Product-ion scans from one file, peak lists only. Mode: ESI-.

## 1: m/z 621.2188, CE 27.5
59.0125:93 137.0234:120 151.0027:267 166.0263:680 181.0499:818 241.0866:141 387.1083:177 402.1330:76 417.1553:999 418.1592:118

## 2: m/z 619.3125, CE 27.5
70.0713:54 123.0077:141 125.0234:228 139.0027:59 140.0104:79 151.0029:82 168.0057:151 169.0134:265 211.0246:57 619.3123:999

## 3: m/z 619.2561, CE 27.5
78.9578:562 152.9951:266 255.2326:394 391.2257:139 416.1655:152 459.1821:999 473.1974:164 518.1959:386 533.2200:927 619.2570:601

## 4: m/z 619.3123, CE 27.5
123.0077:147 125.0234:176 139.0028:62 140.0107:63 151.0027:90 167.0341:149 168.0057:131 169.0134:225 211.0248:61 619.3123:999

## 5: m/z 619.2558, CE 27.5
416.1644:147 459.1824:981 460.1857:163 473.1991:137 518.1954:478 519.1978:80 532.2105:117 533.2192:999 534.2217:156 619.2561:692

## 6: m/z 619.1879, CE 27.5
59.0124:134 125.0234:325 125.0597:106 167.0342:207 179.1068:130 209.0812:144 251.0921:999 275.0923:237 413.1450:793 443.1552:142

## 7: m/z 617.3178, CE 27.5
59.0125:52 71.0125:35 83.0490:45 171.1019:999 172.1053:39 209.1178:878 210.1210:51 227.1285:130 235.0819:31 253.0928:74

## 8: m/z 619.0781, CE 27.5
59.0125:37 71.0125:139 72.9917:26 92.9927:27 118.0135:999 125.0233:39 165.0910:26 171.1021:31 209.0817:47 209.1169:30

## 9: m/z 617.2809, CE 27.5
59.0125:350 71.0125:236 75.0074:283 85.0282:312 87.0075:76 95.0126:51 99.0075:123 113.0232:318 175.0243:55 617.2811:999

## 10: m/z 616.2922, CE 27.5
78.9578:42 79.9561:21 96.9589:999

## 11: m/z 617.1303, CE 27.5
59.0125:449 113.0233:361 125.0234:727 169.0134:878 171.1018:424 177.0185:474 189.0187:397 209.1175:369 341.0663:663 465.1189:999

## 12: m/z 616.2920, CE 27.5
78.9577:68 79.9561:22 96.9589:999

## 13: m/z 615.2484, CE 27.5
59.0125:257 75.0075:117 85.0282:128 113.0234:122 122.0602:165 213.1027:326 241.1348:191 285.1246:999 571.2496:664 572.2551:160

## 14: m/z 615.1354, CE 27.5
59.0125:965 125.0232:287 147.0806:253 151.0031:131 175.0026:164 178.9975:121 191.0702:123 193.0135:999 301.0354:158 319.0449:125

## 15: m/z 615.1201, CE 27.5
123.0074:36 125.0233:674 168.0055:69 169.0133:999 170.0168:46 313.0566:66 445.0978:69 463.1086:122 483.0771:99 615.1199:377

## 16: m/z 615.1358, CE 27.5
59.0125:999 125.0233:779 147.0805:193 153.0184:121 169.0134:587 175.0029:193 191.0708:123 193.0137:952 301.0348:143 319.0454:125

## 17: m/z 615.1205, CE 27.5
107.0127:70 123.0078:35 124.0151:30 125.0233:720 168.0055:54 169.0134:999 331.0669:29 445.0984:140 463.1097:131 615.1208:307

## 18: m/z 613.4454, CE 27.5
95.0490:65 195.1384:145 277.2171:145 278.1136:56 295.2278:999 296.2311:85 317.2096:452 318.2129:41 361.1991:53 613.4417:135

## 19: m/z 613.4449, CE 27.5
171.1018:365 209.0789:25 277.2172:428 278.2205:34 295.2278:999 296.2312:67 317.2096:378 318.2140:28 361.2000:73 613.4437:461

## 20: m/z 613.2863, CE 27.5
81.0333:57 125.0232:54 165.0912:319 171.1021:59 209.0814:999 210.0844:58 223.1331:55 233.0816:216 251.0920:69 581.2603:107

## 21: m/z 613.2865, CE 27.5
59.0125:168 71.0126:264 75.0075:270 85.0283:322 87.0076:84 89.0232:77 99.0076:93 101.0233:65 113.0234:282 613.2876:999

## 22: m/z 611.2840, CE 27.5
78.9578:668 96.9684:125 152.9950:833 195.1383:214 223.0013:88 241.0118:268 277.2174:197 295.2279:749 315.0486:132 611.2836:999

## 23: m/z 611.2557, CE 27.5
59.0126:555 71.0126:279 89.0232:238 99.0440:276 101.0232:139 207.1385:415 251.1288:999 431.1922:767 432.1943:93 611.2554:722

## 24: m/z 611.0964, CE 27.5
59.0124:638 78.9578:999 152.9942:493 156.8981:342 171.1012:567 221.0197:299 241.0875:362 277.2187:339 295.2284:408 538.3846:311

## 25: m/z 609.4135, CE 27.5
121.1012:286 171.1017:764 275.2015:918 276.2047:59 278.1136:112 293.2122:999 294.2162:92 315.1940:576 359.1831:121 609.4128:890

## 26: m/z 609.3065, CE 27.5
117.0335:257 119.0491:233 133.0286:139 145.0286:999 160.0157:436 161.0236:487 163.0394:145 175.0393:716 463.2699:134 609.3063:758

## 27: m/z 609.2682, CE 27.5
61.9870:144 78.9578:617 96.9684:120 152.9949:811 195.1387:89 209.0814:244 241.0115:268 293.2123:461 315.0488:129 609.2679:999

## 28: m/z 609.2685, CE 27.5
78.9578:708 96.9684:149 152.9949:901 195.1384:116 223.0011:106 223.1337:78 241.0116:279 293.2123:495 315.0489:132 609.2670:999

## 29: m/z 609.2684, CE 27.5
78.9578:741 96.9685:136 113.0961:242 152.9950:999 223.0007:74 241.0117:276 293.2124:755 294.2156:64 315.0489:185 609.2674:930

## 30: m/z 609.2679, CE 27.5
78.9577:638 96.9684:113 152.9948:999 223.0008:104 235.1697:112 241.0116:269 275.2014:66 293.2119:150 315.0485:135 609.2672:742

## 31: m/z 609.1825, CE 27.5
59.0125:70 60.9918:76 71.0125:79 88.9868:480 107.0126:310 125.0234:706 148.0519:134 163.0756:108 169.0133:999 609.1824:721

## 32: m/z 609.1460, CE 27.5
71.0125:58 85.0281:59 107.0127:194 119.0492:832 125.0234:964 163.0392:509 169.0134:999 457.1347:514 458.1379:59 609.1458:793

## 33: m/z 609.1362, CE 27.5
74.0235:413 116.0344:131 116.0494:149 119.0491:101 125.0235:223 163.0391:88 169.0131:125 193.0135:198 203.0822:448 245.0928:999

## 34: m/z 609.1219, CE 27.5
74.0234:368 116.0343:126 125.0234:342 151.0028:132 175.0031:158 178.9976:123 193.0135:834 203.0822:415 245.0929:999 289.0721:151

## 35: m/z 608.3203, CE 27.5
60.9918:164 78.9578:135 88.0026:24 88.9868:999 89.0232:82 96.9684:27 279.2328:38 346.0552:71

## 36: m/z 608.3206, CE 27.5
60.9918:180 78.9577:49 88.0029:27 88.9868:999 89.0232:124 279.2324:40

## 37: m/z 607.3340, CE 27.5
59.0125:999 71.0126:414 85.0283:268 89.0233:91 101.0234:194 113.0234:280 125.0231:95 503.3228:765 504.3295:102 521.3328:219

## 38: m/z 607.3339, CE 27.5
59.0125:999 71.0126:452 73.0282:85 85.0282:194 89.0233:103 101.0231:174 113.0233:240 503.3231:854 504.3276:153 521.3330:199

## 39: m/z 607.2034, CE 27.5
59.0125:177 85.0283:103 121.0285:101 125.0234:186 150.0312:110 160.0517:289 163.0391:198 175.0757:266 177.0550:141 329.1393:999

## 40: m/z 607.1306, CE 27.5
125.0234:999 151.0029:744 169.0134:523 177.0187:467 178.9979:848 193.0134:942 205.0139:806 301.0354:478 387.1085:576 413.0878:657

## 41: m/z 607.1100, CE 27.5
125.0234:898 137.0235:333 163.0027:345 165.0183:229 169.0131:217 175.0029:367 177.0186:544 301.0352:999 305.0665:474 481.0774:383

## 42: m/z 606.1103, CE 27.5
109.0286:250 148.0161:249 177.0186:999 204.0297:842 230.0092:461 340.0446:386 357.0486:261 426.1041:903 452.0837:813 562.1200:575

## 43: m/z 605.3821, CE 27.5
121.1012:103 125.0963:44 185.1177:72 207.1001:40 245.1906:76 291.1968:276 292.1996:22 313.1786:999 314.1821:75

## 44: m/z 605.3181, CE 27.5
59.0125:999 71.0125:579 78.9578:396 85.0283:361 89.0232:425 125.0233:361 195.0657:699 197.1179:408 309.2066:558 508.1214:745

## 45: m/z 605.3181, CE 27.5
59.0125:999 71.0125:371 85.0282:251 89.0234:134 101.0233:173 113.0235:284 125.0236:145 169.0134:106 501.3073:810 519.3169:193

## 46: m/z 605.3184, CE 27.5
59.0125:999 71.0126:590 75.0074:199 85.0283:380 89.0233:206 101.0234:227 113.0234:367 125.0232:352 501.3073:698 519.3184:205

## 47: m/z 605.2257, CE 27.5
57.0332:999 59.0125:107 99.0440:290 101.0232:241 151.0391:93 166.0261:198 181.0496:250 387.1445:170 461.1809:86 543.2242:155

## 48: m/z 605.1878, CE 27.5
59.0125:818 71.0125:520 73.0283:326 101.0232:463 119.0490:386 125.0231:454 136.0154:608 151.0389:702 317.0310:999 357.1348:713

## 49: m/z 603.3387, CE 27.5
59.0125:460 71.0125:466 87.0075:145 89.0232:501 101.0232:237 113.0233:228 119.0339:158 179.0554:163 279.2328:999 341.1088:340

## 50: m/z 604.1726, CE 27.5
71.0125:77 85.0282:513 96.0443:999 97.0283:84 128.0342:83 129.0180:99 142.0137:184 158.0449:364 202.0346:190 262.0569:400

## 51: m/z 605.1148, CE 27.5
123.0077:123 124.0155:155 125.0234:259 151.0027:78 168.0055:69 169.0134:363 273.0037:79 313.0561:81 453.1036:999 454.1069:101

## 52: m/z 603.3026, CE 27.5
59.0125:825 61.9870:296 71.0125:278 96.9589:423 169.1224:538 171.1020:548 253.0924:392 289.1807:999 307.1914:716 603.3034:562

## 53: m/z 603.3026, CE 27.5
59.0125:523 71.0126:141 89.0234:98 96.9591:122 101.0233:101 209.1176:398 245.1910:202 253.0931:380 289.1809:999 307.1917:847

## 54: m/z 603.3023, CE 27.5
59.0125:842 71.0126:153 73.0284:83 85.0282:136 101.0232:124 113.0232:88 455.3000:58 473.3124:118 559.3123:999 560.3146:150

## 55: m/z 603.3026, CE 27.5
59.0126:877 71.0126:273 73.0282:61 85.0282:123 96.9589:76 101.0235:151 113.0233:85 178.9979:70 559.3126:999 560.3173:176

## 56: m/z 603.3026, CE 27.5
59.0125:35 78.9578:144 87.0076:54 88.0028:99 88.9868:219 89.0232:999 152.9946:83 171.1024:97 295.2272:44 307.0950:36

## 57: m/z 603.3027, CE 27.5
60.9919:45 78.9578:308 88.0028:118 88.9868:285 89.0232:999 152.9948:215 171.1018:277 295.2271:143 307.0949:70 431.2227:96

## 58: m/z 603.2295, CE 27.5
59.0125:699 99.0804:115 119.0493:211 127.0754:186 145.0861:999 163.0392:137 165.0914:84 187.0970:481 209.0814:376 457.1344:139

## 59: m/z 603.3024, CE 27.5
59.0125:901 71.0125:268 73.0281:100 85.0282:125 89.0231:56 101.0232:137 113.0234:107 473.3114:84 559.3121:999 560.3163:163

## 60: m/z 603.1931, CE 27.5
59.0125:909 71.0125:458 75.0075:218 85.0282:419 113.0233:460 249.0613:288 267.0721:999 455.1924:611 499.1825:234 559.2031:311

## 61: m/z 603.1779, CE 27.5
71.0125:550 73.0282:94 85.0282:403 87.0074:107 101.0233:111 113.0233:529 131.0339:107 173.0448:177 543.1574:151 603.1779:999

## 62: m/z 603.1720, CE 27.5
72.9918:108 117.0336:73 119.0492:999 145.0285:203 163.0392:642 169.0135:61 439.1244:67 457.1353:538 458.1390:53 603.1717:42

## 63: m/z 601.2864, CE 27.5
59.0125:322 71.0126:218 75.0074:308 85.0283:309 99.0076:98 113.0234:276 171.1020:237 195.0659:86 211.1335:194 601.2863:999

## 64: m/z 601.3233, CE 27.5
59.0126:599 71.0126:540 87.0076:193 89.0232:621 101.0233:289 113.0234:287 119.0339:220 179.0553:194 277.2173:999 341.1090:389

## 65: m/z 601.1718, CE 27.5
96.9590:256 123.0077:845 138.0313:921 153.0549:640 171.1018:607 211.1336:519 266.0581:241 294.0533:960 447.1085:999 601.1703:223

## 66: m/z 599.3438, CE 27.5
59.0125:655 71.0125:999 73.0282:388 85.0282:321 89.0231:664 99.0076:355 101.0232:669 149.0445:369 467.3012:646 599.3436:770

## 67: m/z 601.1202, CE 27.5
59.0126:124 61.9871:171 107.0127:168 125.0234:999 135.0443:324 151.0029:440 169.0135:705 313.0564:563 439.0883:638 601.1198:749

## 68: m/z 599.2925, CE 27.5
59.0126:383 71.0126:374 85.0283:482 87.0440:999 101.0234:258 113.0233:170 191.0192:135 423.0725:305 451.2186:222 539.2706:412

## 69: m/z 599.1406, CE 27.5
59.0125:999 125.0234:374 147.0804:218 175.0392:80 177.0187:76 191.0708:118 217.0503:53 285.0403:190 303.0513:192 316.0894:58

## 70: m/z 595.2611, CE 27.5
59.0125:349 71.0126:264 72.9919:63 75.0075:351 85.0283:366 87.0076:101 87.0439:333 99.0076:115 113.0234:316 595.2604:999

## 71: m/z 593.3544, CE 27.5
59.0125:999 71.0125:268 78.9579:294 85.0283:190 101.0232:159 125.0233:343 150.0311:132 169.0133:293 489.3444:169 507.3503:135

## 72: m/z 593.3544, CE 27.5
57.0331:119 59.0125:999 71.0125:236 78.9577:178 125.0234:542 151.0026:129 169.0132:204 178.9972:129 441.1735:210 489.3447:346

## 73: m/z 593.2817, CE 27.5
59.0125:211 71.0125:245 75.0075:195 85.0282:242 113.0233:266 125.0234:101 169.0133:121 211.0246:105 271.0453:131 593.2808:999

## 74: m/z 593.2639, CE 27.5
71.0126:72 78.9847:60 79.9561:368 80.9639:578 94.9796:134 148.9907:46 152.9855:50 164.9854:107 225.0072:152 593.2635:999

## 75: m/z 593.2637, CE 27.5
71.0125:74 79.9561:348 80.9639:544 94.9797:124 122.9748:51 125.0235:50 152.9854:68 164.9855:102 225.0070:175 593.2635:999

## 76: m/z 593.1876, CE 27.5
59.0125:684 71.0126:662 75.0075:406 85.0282:575 113.0234:550 125.0234:423 169.0134:593 211.0245:548 271.0458:605 593.1862:999

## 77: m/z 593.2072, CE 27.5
59.0126:190 71.0126:145 85.0282:193 113.0234:147 175.0390:174 190.0630:164 205.0866:163 209.0816:209 359.1501:999 371.1348:154

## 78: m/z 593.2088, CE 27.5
59.0125:379 71.0125:318 75.0075:279 85.0283:331 99.0073:112 113.0234:340 125.0239:97 153.0183:97 549.2189:999 550.2211:126

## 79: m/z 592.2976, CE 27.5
61.9870:999

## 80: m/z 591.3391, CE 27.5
59.0125:999 71.0126:327 75.0075:193 78.9578:191 85.0282:253 87.0076:204 113.0235:234 209.1178:208 487.3288:266 547.2405:233

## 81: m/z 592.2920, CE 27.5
78.9577:55 79.9560:22 96.9589:999

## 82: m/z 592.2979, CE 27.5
61.9870:999

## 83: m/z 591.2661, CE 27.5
59.0125:277 71.0125:341 75.0075:283 85.0283:330 87.0076:89 89.0232:80 99.0076:85 101.0232:94 113.0233:277 591.2654:999

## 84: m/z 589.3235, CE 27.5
59.0126:911 71.0124:410 78.9577:218 85.0282:145 89.0232:174 96.9591:130 101.0230:158 341.2690:139 545.3314:999 589.3263:684

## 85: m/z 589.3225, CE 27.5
75.0075:999

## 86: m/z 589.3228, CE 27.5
72.9919:23 75.0075:999

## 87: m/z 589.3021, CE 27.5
81.0333:54 83.0126:29 123.0441:350 125.0234:43 167.0341:999 168.0376:38 181.0503:24 191.0343:190 209.0451:85 589.2996:25

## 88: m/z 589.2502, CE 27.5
59.0125:977 69.9232:209 71.0125:362 73.0283:208 85.0282:165 89.0231:159 101.0234:259 371.2069:145 503.2487:316 545.2602:999

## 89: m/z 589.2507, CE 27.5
59.0125:295 71.0126:335 73.0282:84 75.0075:362 85.0283:336 87.0076:105 99.0076:140 113.0234:338 413.0879:107 589.2502:999

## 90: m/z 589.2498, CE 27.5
59.0125:305 71.0125:300 72.9919:79 75.0075:305 85.0282:285 99.0077:116 113.0233:308 125.0233:90 413.0880:149 589.2502:999

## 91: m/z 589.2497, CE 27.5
57.0332:52 59.0125:313 71.0125:253 72.9918:54 75.0074:284 85.0282:309 87.0075:80 99.0075:106 113.0233:328 589.2499:999

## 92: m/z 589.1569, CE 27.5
59.0125:316 71.0126:309 85.0283:367 113.0234:424 134.0364:435 145.0287:358 163.0394:295 267.0720:773 413.1102:533 443.1195:999

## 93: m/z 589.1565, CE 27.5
59.0125:305 71.0126:300 85.0282:308 113.0233:400 119.0492:331 134.0364:410 145.0286:305 267.0719:745 413.1103:522 443.1194:999

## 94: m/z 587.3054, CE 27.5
59.0126:82 71.0125:105 75.0075:132 85.0284:137 113.0234:169 249.0614:303 255.2327:698 505.3018:999 506.3076:150 587.3040:72

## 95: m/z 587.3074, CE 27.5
59.0126:999 61.9870:213 78.9578:358 125.0232:196 171.1015:278 191.9725:192 201.1118:573 467.2048:225 543.3185:482 561.6836:217

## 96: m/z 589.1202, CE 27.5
59.0125:193 107.0127:212 113.0232:197 125.0232:209 151.0026:567 178.9978:783 193.0137:513 269.0455:215 395.0767:449 413.0875:999

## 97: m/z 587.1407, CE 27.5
81.0333:97 119.0492:116 123.0441:246 125.0234:616 167.0342:637 169.0134:515 273.0768:369 313.0565:235 439.0875:77 587.1406:999

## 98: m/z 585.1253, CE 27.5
107.0127:193 119.0492:227 125.0234:999 151.0028:454 169.0134:806 211.0242:95 271.0631:233 313.0566:688 439.0881:682 585.1248:965

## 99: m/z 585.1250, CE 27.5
59.0125:443 61.9871:622 125.0235:999 137.0234:400 165.0189:534 169.0134:631 271.0971:305 437.1244:528 481.1159:281 585.1212:867

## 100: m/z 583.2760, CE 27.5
59.0125:999 71.0125:24 73.0282:28 101.0233:28

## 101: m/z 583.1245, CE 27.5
109.0284:193 133.0284:132 375.0506:239 399.0517:93 405.0980:335 429.1045:110 430.0665:194 447.1093:127 473.0869:217 583.1242:999

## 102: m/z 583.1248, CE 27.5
109.0284:265 133.0285:171 375.0509:188 399.0512:115 405.0986:209 417.0612:107 429.1019:141 430.0667:168 473.0874:332 583.1242:999

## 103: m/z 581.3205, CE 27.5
59.0125:46 61.9870:999 78.9578:50 279.2330:61 280.2362:102 281.2394:73 282.2419:39 505.3135:20 506.3151:33 507.3181:95

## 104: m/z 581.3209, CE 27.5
59.0125:34 61.9870:999 279.2328:76 280.2363:103 281.2392:78 282.2422:45 507.3183:46

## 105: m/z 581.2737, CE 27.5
59.0125:459 71.0126:254 125.0235:208 165.0912:259 209.0816:999 253.0924:224 309.2072:369 419.2084:213 545.2988:353 581.2695:419

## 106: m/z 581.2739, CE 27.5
59.0126:999 61.9870:633 71.0126:260 75.0076:283 165.0912:233 209.0818:862 233.0809:179 253.0920:262 309.2074:275 581.2683:358

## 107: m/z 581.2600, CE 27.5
81.0333:58 123.0805:33 125.0235:57 125.0598:56 165.0912:341 209.0813:999 210.0846:58 233.0815:226 251.0923:86 581.2604:49

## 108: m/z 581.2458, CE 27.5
57.0332:137 59.0125:459 71.0126:300 75.0075:661 85.0283:999 113.0234:357 191.0193:331 209.0293:204 370.0544:133 537.2556:833

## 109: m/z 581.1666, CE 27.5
81.0333:191 117.0335:286 119.0492:166 123.0441:542 145.0285:999 163.0392:130 229.0864:260 255.0661:236 273.0769:412 581.1662:820

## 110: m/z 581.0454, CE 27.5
79.9559:25 96.9589:999 125.0233:21

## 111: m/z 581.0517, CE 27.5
79.9561:21 96.9589:999 125.0234:63 169.0134:67 271.0461:21 331.0680:33 439.0872:34 483.0780:60

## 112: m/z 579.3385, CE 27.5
59.0125:543 71.0125:506 87.0076:174 89.0232:562 101.0232:226 113.0233:260 119.0338:169 179.0554:171 255.2327:999 341.1089:334

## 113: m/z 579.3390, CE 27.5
59.0126:999 71.0126:624 75.0076:205 85.0283:341 89.0232:440 101.0233:351 113.0234:336 119.0340:221 125.0236:569 519.3179:526

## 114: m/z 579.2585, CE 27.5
59.0125:814 61.9871:999 71.0124:283 78.9578:264 85.0282:255 96.9592:298 125.0234:475 165.0911:221 209.0806:448 209.1181:222

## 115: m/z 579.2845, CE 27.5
78.9846:78 79.9561:116 80.9639:749 94.9796:163 164.9855:109 209.0815:74 225.0073:154 281.2484:166 506.3257:95 579.2844:999

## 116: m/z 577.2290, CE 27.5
59.0125:467 71.0126:206 73.0282:199 83.0125:73 101.0232:233 113.0234:117 135.0441:161 163.0393:999 178.0628:773 193.0864:910

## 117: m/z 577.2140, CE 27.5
59.0125:672 71.0126:456 75.0075:661 89.0232:397 96.9589:804 165.0396:999 205.1228:467 249.1131:479 429.1768:340 577.2134:781

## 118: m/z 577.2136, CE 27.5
57.0332:114 59.0125:933 71.0125:399 75.0075:440 85.0283:497 87.0074:142 99.0077:171 113.0233:489 533.2239:999 534.2263:168

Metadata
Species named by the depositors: Indigofera bungeana
MS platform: Q Exactive
Data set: Reference metabolome of Indigofera bungeana, several tissues, redundant spectra removed
